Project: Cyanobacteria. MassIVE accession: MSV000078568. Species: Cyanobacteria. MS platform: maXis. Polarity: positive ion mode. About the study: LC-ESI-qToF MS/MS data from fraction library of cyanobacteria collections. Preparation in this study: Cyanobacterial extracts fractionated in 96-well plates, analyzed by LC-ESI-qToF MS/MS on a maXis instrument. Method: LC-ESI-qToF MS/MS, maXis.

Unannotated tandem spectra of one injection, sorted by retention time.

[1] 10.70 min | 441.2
91.1  1
238.9  1
250.7  1
289.9  1
306.9  1
315.2  1
316.2  1
328.0  1
328.1  1
348.8  1
435.4  1
438.3  1
438.5  13
438.8  1
439.2  1
439.3  2
439.5  7
441.3  100

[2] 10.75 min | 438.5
102.7  2
184.3  1
212.3  2
240.4  2
249.8  2
296.3  2
301.2  2
315.2  4
318.2  2
328.0  2
351.6  2
376.5  1
396.3  2
399.2  2
406.2  2
407.2  2
438.3  2
438.5  100

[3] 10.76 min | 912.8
134.1  6
137.1  8
159.0  6
182.9  7
184.9  7
227.0  20
366.8  6
411.1  7
430.9  7
439.9  7
441.3  6
442.3  7
494.1  7
494.6  100
495.6  52
496.6  21
570.4  7
778.4  6

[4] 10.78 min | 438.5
112.2  2
190.9  1
288.9  2
294.0  2
296.2  2
298.3  2
315.2  2
316.2  3
348.8  2
367.7  2
371.2  4
377.3  2
394.2  1
401.2  2
406.2  2
438.3  2
438.3  2
438.5  100

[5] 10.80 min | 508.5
159.0  3
227.0  8
229.1  3
306.9  3
371.2  4
377.4  2
416.8  2
427.5  2
439.2  3
441.3  28
442.3  7
442.9  5
443.3  3
453.8  3
471.8  3
506.5  3
506.6  2
508.6  100

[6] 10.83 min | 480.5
56.3  5
162.9  5
177.0  5
184.9  5
210.1  8
226.3  5
228.3  6
243.1  5
259.1  5
263.2  5
283.2  5
366.9  5
406.3  5
418.2  6
441.3  100
442.3  30
480.4  6
480.5  94

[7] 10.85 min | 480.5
91.9  6
176.0  6
214.3  5
229.3  7
242.3  6
256.3  4
274.3  5
290.1  4
291.6  4
300.1  4
326.1  5
352.9  6
441.3  60
442.3  21
443.3  4
462.5  6
477.3  5
480.6  100

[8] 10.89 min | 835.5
159.0  18
227.0  100
235.0  10
298.9  8
318.2  9
362.9  22
363.3  12
430.9  29
441.3  12
442.3  9
444.2  8
483.8  8
496.9  9
566.9  19
634.9  16
702.9  22
703.9  8
756.5  10

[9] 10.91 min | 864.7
64.8  10
227.0  16
231.1  12
315.2  15
320.9  11
335.2  12
336.6  16
346.5  10
441.3  97
442.3  100
443.3  47
444.3  11
487.8  11
564.9  11
592.8  16
623.5  11
728.8  13
862.7  11

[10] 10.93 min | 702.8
60.5  10
81.9  11
155.1  10
159.0  34
227.0  100
228.0  15
229.0  17
362.9  25
430.9  71
431.9  16
473.8  10
498.9  22
566.9  17
569.4  14
570.4  10
609.8  11
634.9  13
702.4  10

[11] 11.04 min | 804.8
159.0  22
227.0  100
228.0  11
241.0  10
263.1  10
362.9  10
430.9  33
441.3  15
456.9  12
498.9  13
499.9  13
530.8  10
566.9  13
634.9  20
691.8  10
737.3  13
740.8  10
767.7  14

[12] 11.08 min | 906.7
94.2  15
156.9  12
159.0  17
227.0  100
294.9  12
362.9  28
363.2  12
430.9  25
494.6  45
498.9  22
547.3  16
566.9  16
634.9  15
662.3  13
702.9  29
771.9  21
838.9  19
903.6  13

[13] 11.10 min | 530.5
91.0  3
135.5  3
159.0  7
227.0  54
254.1  5
284.9  3
306.9  3
326.7  3
362.9  4
430.9  3
497.3  3
515.5  3
527.3  3
528.5  9
530.2  3
530.4  4
530.5  100
530.9  3

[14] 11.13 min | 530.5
88.2  9
91.0  10
159.0  15
162.0  9
178.9  9
227.0  52
228.0  19
259.9  8
286.9  12
312.3  8
316.8  10
362.9  17
366.9  9
449.1  9
454.3  9
498.9  8
528.5  25
530.5  100

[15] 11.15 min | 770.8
108.1  8
159.0  17
227.0  100
228.0  8
362.9  46
363.0  6
378.9  6
430.9  68
498.9  69
499.9  9
500.9  7
566.9  39
567.9  10
569.4  6
634.9  27
635.9  15
636.9  8
770.8  7

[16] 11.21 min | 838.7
159.0  9
176.1  7
227.0  100
293.0  6
294.9  6
321.9  6
362.9  14
430.9  25
461.3  6
498.9  9
566.9  27
567.9  6
634.9  10
702.9  23
726.8  8
835.6  11
836.6  8
838.6  7

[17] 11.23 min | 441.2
227.0  2
262.9  1
302.2  1
371.2  1
402.8  1
438.3  1
438.5  21
438.8  1
439.2  1
439.3  1
439.5  17
441.2  1
441.3  100
441.4  1
441.5  1

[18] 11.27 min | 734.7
97.8  13
137.9  10
159.0  14
227.0  100
294.9  9
362.9  11
388.2  8
430.9  55
431.9  9
438.6  12
488.8  10
500.4  9
506.8  11
535.1  10
550.7  9
632.4  9
731.4  9
732.8  11

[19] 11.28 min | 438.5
65.5  2
163.5  2
227.0  4
232.9  2
259.3  2
280.8  2
284.3  2
302.2  2
315.2  2
316.5  2
344.8  2
371.2  3
372.2  3
436.2  2
436.9  2
438.3  3
438.5  100
438.8  2

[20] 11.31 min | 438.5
196.1  6
212.2  6
227.0  5
242.3  5
271.3  5
329.3  5
371.2  7
372.2  4
393.0  6
395.6  6
401.4  4
407.2  4
410.1  4
435.0  4
436.3  4
438.3  4
438.5  100
438.8  5

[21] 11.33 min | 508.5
214.8  2
227.0  4
256.3  4
266.3  2
284.3  2
431.3  2
441.3  8
441.9  2
442.3  6
465.5  2
473.0  2
505.3  2
505.3  2
506.3  2
506.6  4
506.6  2
508.6  100
508.6  87

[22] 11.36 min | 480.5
105.0  7
115.4  6
243.9  7
254.3  9
270.3  9
385.2  7
392.4  8
422.3  9
424.1  6
440.3  7
441.0  6
441.3  34
442.3  13
477.5  6
478.6  7
480.3  7
480.6  100
480.6  8

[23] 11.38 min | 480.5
65.8  6
145.0  7
227.3  7
228.3  8
238.3  7
253.4  7
256.3  8
285.3  6
315.2  10
413.2  8
414.3  6
434.6  9
441.3  30
442.3  12
480.3  7
480.4  7
480.5  100
480.7  7

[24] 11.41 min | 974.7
106.9  11
159.0  15
194.7  12
201.5  15
227.0  100
362.9  38
430.9  32
441.3  12
466.5  15
494.6  13
496.6  11
498.9  14
566.9  21
601.3  11
702.9  29
770.9  16
838.8  20
907.8  12

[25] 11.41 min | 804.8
90.2  10
146.1  19
159.0  10
174.9  10
227.0  100
294.9  12
297.2  10
336.9  12
351.3  11
362.9  20
430.9  65
509.5  10
566.9  13
634.9  21
702.9  13
752.3  12
752.4  11
767.7  23

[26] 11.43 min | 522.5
216.9  4
218.9  3
227.0  7
252.9  4
270.3  2
270.3  2
312.3  2
320.9  5
388.8  4
406.9  2
430.9  2
441.3  4
456.8  3
519.6  2
520.3  2
520.6  11
522.6  100
522.8  2

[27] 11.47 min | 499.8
69.5  4
91.0  5
91.4  6
159.0  18
160.9  4
173.6  5
184.9  12
187.1  5
199.0  5
227.0  100
228.0  8
294.9  7
362.9  14
465.6  5
479.5  5
496.6  23
497.3  7
497.6  5

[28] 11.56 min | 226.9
62.8  6
69.6  8
80.5  6
91.0  21
98.8  5
99.7  6
100.0  9
110.5  7
140.5  5
143.9  7
158.9  100
161.9  8
197.1  7
225.0  12
225.1  15
227.1  7
227.1  10
227.3  6

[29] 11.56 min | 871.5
158.9  16
226.8  11
226.9  59
362.8  20
430.8  21
453.4  11
488.6  11
519.2  11
533.1  38
534.1  22
566.7  20
592.1  79
593.1  100
594.1  49
595.1  15
702.7  10
770.6  10
871.3  94

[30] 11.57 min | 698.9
89.3  9
137.1  10
144.1  9
146.1  11
158.9  19
226.9  100
294.9  13
350.8  9
362.8  28
430.8  51
498.8  50
566.7  36
634.7  14
696.5  15
697.4  12
698.8  21
698.9  11
699.3  14

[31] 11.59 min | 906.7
158.9  12
226.9  100
294.9  18
362.8  19
430.8  11
494.4  21
498.8  12
515.1  19
547.1  11
575.1  20
634.7  16
635.1  13
662.1  14
702.7  30
770.6  23
838.6  14
903.3  35
904.3  20

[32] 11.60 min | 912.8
160.4  12
226.9  22
228.9  8
268.1  9
362.8  15
378.8  9
430.8  10
494.4  100
494.5  8
495.4  64
496.4  19
499.7  11
566.7  10
634.7  9
718.4  11
810.4  9
906.6  9
909.5  10

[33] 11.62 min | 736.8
159.0  15
227.0  100
294.9  12
339.2  9
358.2  9
410.1  10
430.9  23
494.6  12
495.6  12
498.9  14
518.5  9
566.9  28
567.9  11
601.9  11
606.5  9
669.3  9
672.4  9
736.5  22

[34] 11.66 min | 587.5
119.0  6
158.9  10
195.0  5
226.8  16
281.8  6
352.7  6
362.7  8
388.6  6
550.8  6
555.0  21
566.6  5
584.5  6
584.8  6
585.1  9
587.1  12
587.2  100
587.5  7
587.6  6

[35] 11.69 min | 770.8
158.9  16
226.8  100
362.7  58
364.7  8
388.0  7
430.7  72
431.7  8
498.6  97
499.6  7
500.6  11
566.6  52
567.2  7
634.5  39
635.5  8
702.5  16
766.1  7
769.2  9
770.4  18

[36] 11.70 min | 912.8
124.0  8
158.9  16
202.9  8
202.9  11
226.8  20
228.8  9
242.8  7
298.8  7
362.7  7
476.2  9
494.3  100
494.4  10
495.3  27
496.3  16
498.6  11
630.2  7
901.5  8
910.1  7

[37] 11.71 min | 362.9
158.9  76
226.8  4
226.8  100
227.8  5
228.8  6
361.0  5
363.0  4
363.0  4

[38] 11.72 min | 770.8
53.9  7
158.9  25
169.1  6
174.0  6
226.8  100
301.1  7
362.7  25
430.7  22
431.7  7
498.6  38
515.6  6
566.6  23
634.5  12
635.1  6
635.5  9
660.4  6
767.1  7
768.1  6

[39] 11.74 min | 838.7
91.2  7
158.9  17
226.8  100
227.8  16
294.8  11
320.7  8
362.7  19
430.7  22
566.6  31
567.6  7
634.5  16
637.6  7
702.5  26
704.5  15
770.4  15
836.1  8
837.1  9
839.1  8

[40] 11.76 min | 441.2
179.5  2
198.4  2
226.8  4
339.3  2
371.0  2
394.0  2
406.0  2
406.3  2
407.0  2
427.0  2
434.6  2
438.3  42
439.1  4
439.3  31
439.6  2
441.0  2
441.1  100
441.3  3

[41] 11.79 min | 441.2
68.5  2
158.9  2
222.5  2
224.4  2
226.8  2
308.8  2
315.0  2
371.0  2
375.0  2
402.2  2
418.5  2
438.1  2
438.3  27
438.5  2
439.3  21
439.5  2
441.0  2
441.1  100

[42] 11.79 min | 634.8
90.9  7
158.9  37
226.8  100
228.8  8
254.1  8
278.0  7
294.8  18
339.7  7
362.7  41
396.2  7
430.7  66
431.6  8
482.3  9
498.6  10
554.7  7
566.6  15
633.1  27
635.1  10

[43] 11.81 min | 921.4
226.8  47
430.7  16
582.9  16
583.9  17
592.9  16
610.9  12
624.9  100
625.9  30
626.9  48
641.9  19
642.9  54
643.9  30
644.9  36
645.9  15
903.0  12
905.0  14
919.0  26
921.5  58

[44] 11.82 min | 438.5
71.3  7
201.8  7
242.8  6
269.9  7
279.1  6
284.1  7
286.9  6
315.0  7
322.2  7
366.7  8
369.0  8
376.6  6
399.0  7
435.1  6
436.1  6
436.1  6
436.9  6
438.3  100

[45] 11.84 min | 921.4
226.8  82
564.9  20
582.9  27
592.9  32
624.9  100
625.9  42
626.9  31
627.9  25
641.9  23
642.9  72
643.9  51
644.9  49
903.0  41
904.0  26
905.0  19
919.0  28
921.5  80
921.6  23

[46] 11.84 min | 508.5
145.5  4
158.9  4
218.0  5
238.8  4
270.2  4
271.2  4
284.1  4
287.6  4
320.5  4
403.0  4
441.0  9
442.1  4
453.5  5
474.5  5
482.7  4
507.0  5
508.3  100
508.4  4

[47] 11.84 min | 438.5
124.0  8
159.0  7
184.0  6
186.8  5
214.1  5
232.8  7
301.0  10
314.6  8
353.7  7
363.4  7
371.0  6
431.0  7
435.1  7
436.1  8
438.3  100

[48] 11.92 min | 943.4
226.8  33
494.3  26
509.0  26
541.0  20
566.9  26
570.9  38
571.9  31
584.9  36
585.9  31
588.9  39
606.9  32
607.9  20
614.8  27
628.9  48
646.8  24
664.8  100
665.8  62
666.8  46

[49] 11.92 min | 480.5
82.9  8
131.9  8
226.8  13
257.0  7
257.2  10
277.0  8
286.2  8
294.8  7
316.0  9
344.0  9
373.5  9
411.0  9
418.4  13
441.1  45
477.2  7
478.2  8
480.1  8
480.3  100

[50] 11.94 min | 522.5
74.3  6
105.9  5
158.9  4
226.8  7
243.8  5
270.2  11
271.2  5
320.7  5
330.7  7
340.2  7
357.0  4
458.5  4
480.3  4
490.0  5
519.2  5
520.3  13
522.3  100
522.6  6

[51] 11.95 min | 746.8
149.1  8
158.9  8
196.0  10
200.8  14
226.8  33
298.1  8
362.7  14
430.7  11
456.6  9
494.3  9
495.3  12
693.0  11
709.0  100
710.0  42
743.3  9
744.4  11
744.5  8
746.4  35

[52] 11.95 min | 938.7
226.8  67
294.8  21
362.7  46
430.7  30
569.9  17
570.9  20
571.9  24
584.9  26
606.9  22
614.8  31
620.9  23
628.9  30
634.5  24
646.8  17
664.8  100
665.8  24
702.5  21
770.4  20

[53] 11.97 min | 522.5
200.8  5
205.8  3
218.8  3
226.8  9
256.1  3
258.9  3
268.1  3
270.2  6
287.1  4
326.7  3
363.7  4
381.1  4
388.6  7
456.6  7
520.2  3
520.3  13
522.3  100
522.5  3

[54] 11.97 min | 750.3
128.5  6
216.0  6
216.8  9
226.8  22
384.9  6
430.7  10
494.3  6
685.2  6
693.0  12
709.0  100
709.6  7
710.0  46
711.0  41
712.0  23
713.0  7
746.4  12
747.4  10
748.4  6

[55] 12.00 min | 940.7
158.9  15
226.8  51
362.7  25
508.9  13
552.9  18
566.6  14
570.9  37
571.9  15
572.9  13
584.9  12
614.8  24
615.8  15
620.9  15
628.9  25
664.8  100
665.8  44
666.8  29
667.8  14

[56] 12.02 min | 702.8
157.2  6
158.9  33
207.0  6
226.8  91
227.8  10
230.8  6
345.0  12
360.9  8
362.7  25
363.7  6
401.0  7
430.7  100
431.7  13
494.3  12
498.6  16
500.6  9
566.6  11
699.1  8

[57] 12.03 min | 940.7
226.8  29
264.0  7
294.8  11
362.7  20
430.7  19
522.3  7
570.9  9
584.9  9
620.9  8
634.5  8
646.8  12
664.8  100
665.8  36
666.8  49
702.5  7
770.4  14
772.4  7
937.2  7

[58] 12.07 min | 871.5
140.3  10
158.9  34
226.8  75
362.7  17
430.7  19
498.6  19
530.8  10
533.0  38
534.0  15
566.6  23
591.0  9
591.9  32
592.9  82
593.9  23
634.5  10
867.1  13
867.3  10
871.1  100

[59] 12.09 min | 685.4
148.9  1
226.8  2
243.8  1
283.1  1
287.0  1
372.1  1
375.7  1
380.9  1
410.6  1
460.6  1
527.0  1
552.4  1
566.6  1
663.3  1
683.1  1
685.0  100
685.3  1
685.5  1

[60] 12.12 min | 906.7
158.9  9
226.8  100
227.8  7
294.8  8
362.7  24
430.7  12
431.7  11
494.3  9
521.0  7
566.6  16
605.9  7
634.5  15
685.0  9
702.5  17
770.4  8
770.4  12
838.4  7
903.1  7

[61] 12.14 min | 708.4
226.8  5
362.7  5
430.7  5
439.0  12
440.0  5
495.0  40
496.0  12
551.0  25
552.0  6
607.1  11
608.1  8
663.1  94
664.1  42
665.1  13
708.1  100

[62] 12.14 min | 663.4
158.9  20
170.1  9
226.8  20
362.7  25
382.9  18
412.5  9
430.7  11
439.0  33
440.0  23
495.0  35
496.0  13
497.0  9
551.0  29
552.0  10
592.5  11
607.0  29
661.1  14
663.1  100

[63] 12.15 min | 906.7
226.7  9
226.8  100
283.1  7
294.9  7
362.7  7
362.7  29
430.7  23
498.6  9
520.0  10
574.9  8
634.5  18
660.9  9
686.0  9
702.5  19
770.4  20
838.4  7
903.1  14
904.0  9

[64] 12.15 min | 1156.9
158.9  6
212.7  5
226.8  27
294.8  4
301.0  4
367.5  5
383.2  4
400.5  4
430.7  9
494.3  100
495.3  33
496.3  14
498.6  7
518.9  5
603.9  4
685.0  7
784.7  5
841.1  5

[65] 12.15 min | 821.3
147.5  6
158.0  6
158.9  6
161.0  16
163.0  6
164.1  6
170.3  6
187.4  6
226.8  29
339.1  7
410.8  8
430.7  9
685.0  100
686.1  57
687.1  18
703.0  6
821.0  8
821.2  6

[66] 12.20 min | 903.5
226.8  100
245.0  12
294.0  9
294.8  9
362.7  22
430.7  19
431.7  8
491.7  7
498.6  12
498.7  7
499.6  7
519.9  10
605.9  7
634.5  20
660.9  9
702.5  14
770.4  11
838.4  7

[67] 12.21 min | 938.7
158.9  26
226.8  60
277.0  30
277.0  31
278.0  22
362.7  23
552.9  28
563.0  27
570.9  71
584.9  36
606.9  23
614.8  32
620.9  21
628.9  26
629.9  24
646.8  20
664.8  100
665.8  42

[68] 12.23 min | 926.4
226.8  22
263.0  20
566.9  19
583.9  30
593.9  26
594.9  18
595.9  20
624.9  50
625.9  68
626.9  91
627.9  45
642.9  30
643.9  61
644.9  72
645.9  27
922.0  50
923.0  100
924.0  53

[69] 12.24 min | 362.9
90.9  4
158.9  57
226.8  100
361.0  4

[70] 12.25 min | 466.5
59.5  3
99.0  4
109.4  3
121.3  3
159.9  4
226.8  3
226.8  8
227.8  4
242.2  7
283.6  3
307.0  3
362.7  3
402.1  3
419.3  4
425.1  5
464.1  3
466.2  4
466.3  100

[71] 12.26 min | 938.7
226.8  49
277.0  17
362.7  14
508.9  10
541.0  10
552.9  11
562.9  11
566.9  11
570.9  24
584.9  17
606.9  14
614.8  38
620.9  18
628.9  26
646.8  17
664.8  100
665.8  21
702.5  10

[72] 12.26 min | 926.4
226.8  27
556.9  15
582.9  19
583.9  15
584.9  14
593.9  31
594.8  15
624.9  38
625.9  87
626.9  100
627.9  53
642.9  36
643.9  61
644.9  83
645.9  14
922.0  65
923.0  81
924.0  42

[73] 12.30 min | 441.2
206.1  8
257.7  7
315.0  5
371.0  6
374.0  7
383.0  6
385.7  8
438.3  17
438.9  6
439.3  15
440.9  8
441.1  100
441.3  8

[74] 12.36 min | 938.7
226.8  53
362.7  12
498.6  17
534.9  12
570.9  22
571.9  16
584.9  30
588.9  11
604.8  11
614.8  23
620.9  14
628.9  18
632.8  11
646.8  18
664.8  100
665.8  28
702.5  13
770.4  12
